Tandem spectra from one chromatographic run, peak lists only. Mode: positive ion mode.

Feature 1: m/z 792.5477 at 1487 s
m/e | rel_int
:--- | :---
766.4431 | 3
615.4517 | 4
614.4872 | 18
613.4827 | 41
596.4652 | 4
595.4742 | 9
539.4384 | 3
338.2740 | 5
337.2709 | 10
336.2606 | 10
335.2566 | 100
333.2430 | 9
319.3056 | 4
263.2372 | 4
262.2273 | 6
261.2246 | 10
259.2057 | 6
243.2110 | 4
177.1641 | 3
173.1271 | 3
171.1303 | 3
163.1488 | 3
149.1326 | 6

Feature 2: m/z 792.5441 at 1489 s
m/e | rel_int
:--- | :---
615.6528 | 4
615.5941 | 6
615.4786 | 4
614.4908 | 20
613.5469 | 17
613.4739 | 31
596.4805 | 9
595.4627 | 12
349.2719 | 5
337.3199 | 8
337.2708 | 15
336.2610 | 25
335.2550 | 100
334.2357 | 6
333.2393 | 14
263.2335 | 6
261.2227 | 12
260.2073 | 8
259.2184 | 7
243.2046 | 4
241.1833 | 4
163.1503 | 12
161.1329 | 5
159.1207 | 5
151.1104 | 5
123.1117 | 5
121.0973 | 4
109.1037 | 5

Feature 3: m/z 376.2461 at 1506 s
m/e | rel_int
:--- | :---
374.2271 | 24
358.2378 | 24
302.1791 | 100
292.1963 | 76
209.1313 | 32

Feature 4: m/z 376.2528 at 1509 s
m/e | rel_int
:--- | :---
358.2518 | 64
303.1870 | 46
302.1840 | 86
293.2105 | 100
292.1975 | 70
209.1629 | 50

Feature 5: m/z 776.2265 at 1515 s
m/e | rel_int
:--- | :---
505.0957 | 7
504.1132 | 5
503.1823 | 5
503.1063 | 14
447.1228 | 8
446.1231 | 9
445.1124 | 44
431.1029 | 9
430.0856 | 14
429.2445 | 6
429.0970 | 16
399.2708 | 6
373.0960 | 15
372.1081 | 28
371.0994 | 100
357.0690 | 9
356.0746 | 16
355.1409 | 8
355.0683 | 57
299.0779 | 11
297.0809 | 22
281.0609 | 10
224.0692 | 5
223.1242 | 5
223.0660 | 16
221.0790 | 6
167.0576 | 9
149.0470 | 6

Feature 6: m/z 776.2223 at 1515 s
m/e | rel_int
:--- | :---
581.3041 | 6
550.6234 | 6
519.2115 | 7
503.1064 | 29
503.0524 | 8
447.1192 | 15
446.1227 | 16
445.1182 | 45
431.2695 | 7
430.0871 | 9
429.0847 | 31
416.0183 | 6
373.1027 | 19
372.0981 | 30
371.0991 | 100
359.0545 | 6
357.0562 | 14
356.0708 | 9
355.0690 | 70
342.0164 | 7
341.0294 | 7
315.0712 | 6
300.0587 | 6
299.0584 | 12
298.0923 | 8
297.0808 | 34
281.0449 | 9
223.0583 | 27

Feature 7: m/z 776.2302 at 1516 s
m/e | rel_int
:--- | :---
504.1022 | 21
503.0999 | 20
447.1235 | 9
446.1200 | 24
445.1933 | 9
445.1176 | 38
430.0885 | 9
429.0924 | 22
389.0869 | 6
374.1098 | 7
373.0929 | 23
372.0956 | 39
371.1019 | 100
357.0599 | 14
356.0648 | 14
355.0697 | 45
341.0128 | 5
299.1174 | 6
299.0661 | 18
298.0905 | 10
297.0773 | 39
282.0611 | 7
281.0450 | 16
223.0644 | 35
167.0849 | 7
149.0515 | 5

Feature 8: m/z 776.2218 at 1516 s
m/e | rel_int
:--- | :---
521.1431 | 9
504.0941 | 10
503.5620 | 7
503.1026 | 16
447.1259 | 18
446.1373 | 12
445.1158 | 48
430.1260 | 7
430.0837 | 10
429.0885 | 26
415.0294 | 7
398.2791 | 7
374.0971 | 13
373.0989 | 21
372.1114 | 31
371.1037 | 100
357.0560 | 13
356.0787 | 13
355.0671 | 48
300.0690 | 8
299.0652 | 19
298.0882 | 8
297.0830 | 28
295.1052 | 9
282.0508 | 13
281.0461 | 17
223.0627 | 40
167.0622 | 6

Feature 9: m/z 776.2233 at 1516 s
m/e | rel_int
:--- | :---
520.1108 | 6
519.1999 | 6
519.1379 | 7
504.0899 | 10
503.0952 | 13
447.1192 | 13
446.1201 | 8
445.1183 | 37
431.1260 | 7
430.0858 | 12
429.0881 | 27
373.1002 | 10
372.1016 | 40
371.1001 | 100
357.0734 | 5
356.0724 | 8
355.0681 | 32
299.2031 | 6
299.0654 | 27
298.0873 | 7
297.0767 | 27
281.0513 | 13
225.0588 | 8
224.0687 | 8
223.0666 | 31
221.0859 | 11
149.0443 | 7
73.0597 | 6

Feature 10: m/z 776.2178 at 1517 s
m/e | rel_int
:--- | :---
699.7963 | 6
505.1073 | 10
504.0918 | 8
503.1002 | 21
447.1217 | 7
446.1194 | 15
445.1143 | 37
430.1375 | 8
430.0854 | 24
429.0832 | 27
412.5080 | 6
409.6989 | 5
373.1577 | 10
373.0970 | 29
372.1032 | 40
371.0993 | 100
357.0848 | 8
356.0676 | 6
355.1277 | 9
355.0690 | 39
341.0131 | 12
299.0606 | 17
298.0909 | 12
297.0771 | 34
295.1471 | 5
281.0501 | 9
225.0712 | 12
223.0706 | 27

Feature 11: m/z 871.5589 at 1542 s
m/e | rel_int
:--- | :---
871.5681 | 100
747.2227 | 6
534.2470 | 4

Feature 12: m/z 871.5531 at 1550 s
m/e | rel_int
:--- | :---
593.2769 | 100
310.9195 | 82

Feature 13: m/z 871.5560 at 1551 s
m/e | rel_int
:--- | :---
593.2737 | 100
592.2650 | 58

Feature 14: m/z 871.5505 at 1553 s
m/e | rel_int
:--- | :---
593.2942 | 100
533.2294 | 45

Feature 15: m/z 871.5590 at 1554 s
m/e | rel_int
:--- | :---
871.5648 | 100
866.0858 | 3
594.3003 | 4
593.2616 | 4
592.2738 | 6

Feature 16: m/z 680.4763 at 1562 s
m/e | rel_int
:--- | :---
665.4584 | 14
664.4630 | 41
663.4543 | 100
608.3743 | 12
607.6586 | 6
607.3865 | 31
552.3286 | 7
551.6489 | 5

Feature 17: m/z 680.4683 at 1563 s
m/e | rel_int
:--- | :---
666.6947 | 4
665.6942 | 5
665.5474 | 6
665.4395 | 14
664.4594 | 50
663.6560 | 7
663.4522 | 100
608.3927 | 9
607.3943 | 28
552.3452 | 5
551.3252 | 6
495.2675 | 7

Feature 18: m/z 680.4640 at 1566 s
m/e | rel_int
:--- | :---
665.4578 | 7
664.4536 | 51
663.4501 | 100
610.4111 | 3
609.3749 | 4
608.5516 | 3
608.3893 | 11
607.3864 | 28
552.3387 | 5
551.3268 | 6

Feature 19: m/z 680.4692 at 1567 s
m/e | rel_int
:--- | :---
665.4672 | 11
664.4529 | 56
663.6490 | 4
663.4507 | 100
609.4024 | 4
608.4982 | 5
608.3900 | 13
607.5539 | 6
607.3898 | 45
552.3887 | 5
552.3210 | 6
551.3259 | 14
375.2209 | 3

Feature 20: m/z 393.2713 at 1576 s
m/e | rel_int
:--- | :---
378.2596 | 3
377.2608 | 24
376.2584 | 100
302.1802 | 4
293.1793 | 5

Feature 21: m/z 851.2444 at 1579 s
m/e | rel_int
:--- | :---
521.1607 | 9
519.1705 | 8
505.0933 | 6
504.0928 | 6
503.0973 | 14
503.0327 | 6
447.1147 | 21
446.1147 | 20
445.1172 | 33
430.0944 | 11
429.1740 | 9
429.0988 | 21
374.1324 | 6
374.0872 | 11
373.1426 | 10
373.0943 | 14
372.1008 | 26
371.0978 | 100
357.0612 | 10
356.0664 | 13
355.0675 | 61
299.0580 | 10
298.0942 | 8
297.0676 | 25
282.0807 | 6
224.0569 | 6
223.0616 | 19
167.0913 | 6

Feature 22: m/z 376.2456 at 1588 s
m/e | rel_int
:--- | :---
374.2536 | 43
358.2440 | 53
302.1830 | 100
293.1701 | 44

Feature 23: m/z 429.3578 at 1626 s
m/e | rel_int
:--- | :---
345.3139 | 6
303.2283 | 6
220.1520 | 6
219.1384 | 8
205.1259 | 15
191.1075 | 17
189.1430 | 6
179.1339 | 7
177.0862 | 11
175.1082 | 9
166.0904 | 9
165.0906 | 100
164.1502 | 6
164.0818 | 6
163.1068 | 17
161.1187 | 7
149.0922 | 9
139.0883 | 6
137.1045 | 5
124.1402 | 6
109.0998 | 9
95.0834 | 10
83.0897 | 6
72.0867 | 6
71.0885 | 7

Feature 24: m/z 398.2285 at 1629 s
m/e | rel_int
:--- | :---
102.4169 | 100

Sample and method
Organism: Eremophila denticulata
Acquired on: micrOTOF-Q II
Phylogenetic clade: h14
Setting: southwestern temperate
Material: leaf extract
Project: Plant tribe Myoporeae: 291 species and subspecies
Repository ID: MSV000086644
